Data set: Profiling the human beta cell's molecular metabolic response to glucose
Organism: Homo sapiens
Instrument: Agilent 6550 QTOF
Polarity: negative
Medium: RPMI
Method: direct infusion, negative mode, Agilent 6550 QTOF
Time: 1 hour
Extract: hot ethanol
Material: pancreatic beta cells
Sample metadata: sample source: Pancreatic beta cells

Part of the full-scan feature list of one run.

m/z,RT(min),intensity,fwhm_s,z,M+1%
179.840,0.58,3.1e4,6,-,-
199.805,0.58,2.8e4,7,-,-
113.024,0.58,2.8e4,11,-,-
359.020,0.58,2.8e4,8,-,-
317.033,0.58,2.7e4,8,-,-
381.024,0.58,2.6e4,7,-,-
162.839,0.58,2.3e4,4,-,-
209.154,0.58,2.1e4,11,-,-
904.539,0.58,2.0e4,9,-,-
604.939,0.58,1.7e4,4,-,-
437.953,0.58,1.7e4,7,-,-
253.144,0.58,1.6e4,10,-,-
655.078,0.58,1.5e4,6,-,-
739.055,0.58,1.4e4,5,-,-
403.005,0.58,1.3e4,5,-,-
506.988,0.58,1.3e4,4,-,-
806.491,0.58,1.2e4,5,-,-
410.225,0.59,1.5e6,10,-,-
412.220,0.59,1.2e6,9,1,34
411.225,0.59,1.0e6,9,-,-
283.264,0.59,9.2e5,10,1,24
298.943,0.59,8.0e5,7,1,6
295.050,0.59,7.6e5,7,1,11
405.171,0.59,2.8e5,10,1,24
410.323,0.59,2.4e5,7,-,-
202.924,0.59,1.1e5,7,-,-
792.532,0.59,1.0e5,6,1,47
249.080,0.59,9.2e4,9,-,-
379.027,0.59,8.9e4,9,-,-
421.015,0.59,8.1e4,9,-,-
137.035,0.59,7.3e4,11,-,-
818.545,0.59,6.1e4,8,1,49
463.003,0.59,5.9e4,7,-,-
630.483,0.59,5.1e4,9,1,46
60.987,0.59,5.1e4,9,-,-
195.811,0.59,5.1e4,4,-,-
436.985,0.59,5.0e4,7,-,-
394.997,0.59,4.8e4,7,-,-
504.991,0.59,4.7e4,7,-,-
145.062,0.59,4.4e4,11,-,-
401.009,0.59,4.2e4,7,-,-
464.275,0.59,4.2e4,7,1,31
412.964,0.59,3.7e4,5,-,-
478.974,0.59,3.6e4,7,-,-
520.962,0.59,3.6e4,7,-,-
816.531,0.59,3.5e4,6,1,54
354.904,0.59,3.5e4,6,-,-
432.202,0.59,3.2e4,7,-,-
313.020,0.59,3.2e4,6,-,-
123.969,0.59,3.2e4,8,-,-
265.147,0.59,3.1e4,8,-,-
412.864,0.59,3.1e4,6,-,-
420.249,0.59,3.0e4,8,-,-
531.006,0.59,2.8e4,7,-,-
442.997,0.59,2.8e4,6,-,-
168.989,0.59,2.7e4,7,-,-
452.956,0.59,2.6e4,6,-,-
562.951,0.59,2.6e4,6,-,-
181.837,0.59,2.6e4,7,-,-
321.173,0.59,2.6e4,9,-,-
311.974,0.59,2.4e4,7,-,-
160.842,0.59,2.4e4,7,-,-
385.166,0.59,2.4e4,10,-,-
124.966,0.59,2.4e4,7,-,-
265.108,0.59,2.3e4,10,-,-
396.891,0.59,2.3e4,5,-,-
429.372,0.59,2.2e4,9,-,-
615.086,0.59,2.2e4,6,-,-
59.014,0.59,2.1e4,9,-,-
460.196,0.59,2.1e4,6,-,-
484.985,0.59,1.9e4,6,-,-
522.959,0.59,1.9e4,6,-,-
263.020,0.59,1.8e4,6,-,-
494.948,0.59,1.8e4,4,-,-
842.550,0.59,1.8e4,8,-,-
346.857,0.59,1.8e4,4,-,-
234.864,0.59,1.8e4,3,-,-
468.926,0.59,1.7e4,4,-,-
88.040,0.59,1.7e4,10,-,-
421.941,0.59,1.7e4,6,-,-
902.524,0.59,1.7e4,8,-,-
438.879,0.59,1.6e4,3,3,125
465.000,0.59,1.6e4,6,-,-
376.006,0.59,1.6e4,6,-,-
402.820,0.59,1.6e4,4,-,-
204.922,0.59,1.6e4,5,-,-
458.969,0.59,1.5e4,4,-,-
572.994,0.59,1.4e4,4,-,-
646.927,0.59,1.3e4,3,-,-
564.948,0.59,1.3e4,3,-,-
227.054,0.59,1.3e4,5,-,-
255.233,0.60,1.1e6,11,1,25
122.969,0.60,5.5e5,6,-,-
215.033,0.60,4.3e5,8,1,8
186.952,0.60,3.3e5,8,-,-
92.928,0.60,1.9e5,6,-,-
571.164,0.60,1.5e5,11,1,34
94.925,0.60,1.3e5,6,-,-
337.038,0.60,1.3e5,9,1,12
955.971,0.60,1.2e5,6,1,20
228.940,0.60,1.0e5,7,-,-
61.988,0.60,1.0e5,8,-,-
135.045,0.60,9.1e4,8,-,-
353.009,0.60,7.5e4,6,-,-
328.888,0.60,7.5e4,6,-,-
311.023,0.60,7.4e4,6,-,-
312.916,0.60,7.2e4,6,-,-
89.024,0.60,6.9e4,9,-,-
270.927,0.60,6.8e4,6,-,-
171.012,0.60,6.5e4,7,-,-
322.069,0.60,5.5e4,11,-,-
355.005,0.60,4.9e4,6,-,-
179.056,0.60,4.8e4,8,-,-
286.901,0.60,4.7e4,6,-,-
370.876,0.60,4.4e4,6,-,-
344.860,0.60,4.3e4,6,-,-
244.912,0.60,3.9e4,7,-,-
454.186,0.60,3.8e4,8,-,-
421.142,0.60,3.8e4,6,-,-
297.220,0.60,3.7e4,7,-,-
737.533,0.60,3.6e4,8,-,-
546.979,0.60,3.5e4,7,-,-
613.089,0.60,3.4e4,7,-,-
410.968,0.60,3.4e4,6,-,-
438.982,0.60,3.1e4,6,-,-
280.952,0.60,3.0e4,7,-,-
396.994,0.60,2.9e4,6,-,-
454.852,0.60,2.8e4,5,-,-
386.848,0.60,2.8e4,5,-,-
418.207,0.60,2.8e4,8,-,-
302.872,0.60,2.7e4,5,-,-
325.252,0.60,2.7e4,7,-,-
218.895,0.60,2.7e4,6,-,-
470.824,0.60,2.6e4,4,-,-
96.922,0.60,2.5e4,4,-,-
428.837,0.60,2.4e4,5,-,-
470.923,0.60,2.4e4,4,-,-
144.963,0.60,2.3e4,8,-,-
76.957,0.60,2.3e4,6,-,-
454.953,0.60,2.3e4,6,-,-
536.933,0.60,2.2e4,6,-,-
630.957,0.60,2.1e4,9,-,-
538.930,0.60,1.9e4,5,-,-
588.967,0.60,1.9e4,6,-,-
360.831,0.60,1.8e4,4,-,-
236.861,0.60,1.8e4,3,-,-
311.168,0.60,1.8e4,9,-,-
416.980,0.60,1.8e4,6,-,-
71.014,0.60,1.8e4,9,-,-
486.795,0.60,1.7e4,4,-,-
325.183,0.60,1.7e4,10,-,-
469.013,0.60,1.7e4,4,-,-
655.295,0.60,1.7e4,10,-,-
526.973,0.60,1.7e4,4,-,-
164.071,0.60,1.7e4,9,-,-
444.808,0.60,1.6e4,3,-,-
226.966,0.60,1.6e4,6,-,-
496.942,0.60,1.5e4,3,-,-
311.295,0.60,1.5e4,9,-,-
220.891,0.60,1.4e4,4,-,-
671.266,0.60,1.4e4,4,-,-
554.900,0.60,1.4e4,3,-,-
313.191,0.60,1.3e4,3,-,-
580.962,0.60,1.3e4,14,-,-
876.507,0.60,1.3e4,6,-,-
362.828,0.60,1.3e4,3,-,-
134.916,0.60,1.2e4,3,-,-
437.239,0.61,8.3e4,8,1,31
480.969,0.61,3.7e4,13,-,-
130.087,0.61,2.8e4,10,-,-
135.894,0.61,2.5e4,19,-,-
423.012,0.61,2.4e4,8,-,-
530.965,0.61,1.8e4,19,-,-
578.922,0.61,1.5e4,4,-,-
132.868,0.61,1.5e4,9,-,-
237.105,0.62,1.5e6,8,-,-
195.981,0.62,2.2e4,10,-,-
114.056,0.62,1.7e4,12,-,-
789.477,0.62,1.2e4,7,-,-
110.975,0.64,2.2e4,15,-,-
134.865,0.64,1.6e4,10,-,-
133.014,0.64,1.5e4,4,-,-
675.301,0.64,1.3e4,12,-,-
743.581,0.64,1.1e4,8,-,-
867.587,0.65,1.2e4,6,-,-
832.603,0.65,1.1e4,7,-,-
841.571,0.65,1.0e4,5,-,-
773.568,0.66,2.2e4,9,-,-
923.363,0.66,9.5e3,7,-,-
756.570,0.66,9.2e3,6,-,-
139.007,0.67,1.0e5,16,-,-
156.996,0.67,5.1e4,17,-,-
440.090,0.67,1.4e4,6,-,-
418.157,0.67,1.3e4,6,-,-
882.695,0.67,1.0e4,3,-,-
394.250,0.67,9.9e3,6,-,-
482.078,0.67,9.4e3,4,-,-
345.087,0.68,3.1e4,8,-,-
606.072,0.68,1.9e4,9,-,-
514.260,0.68,1.5e4,9,-,-
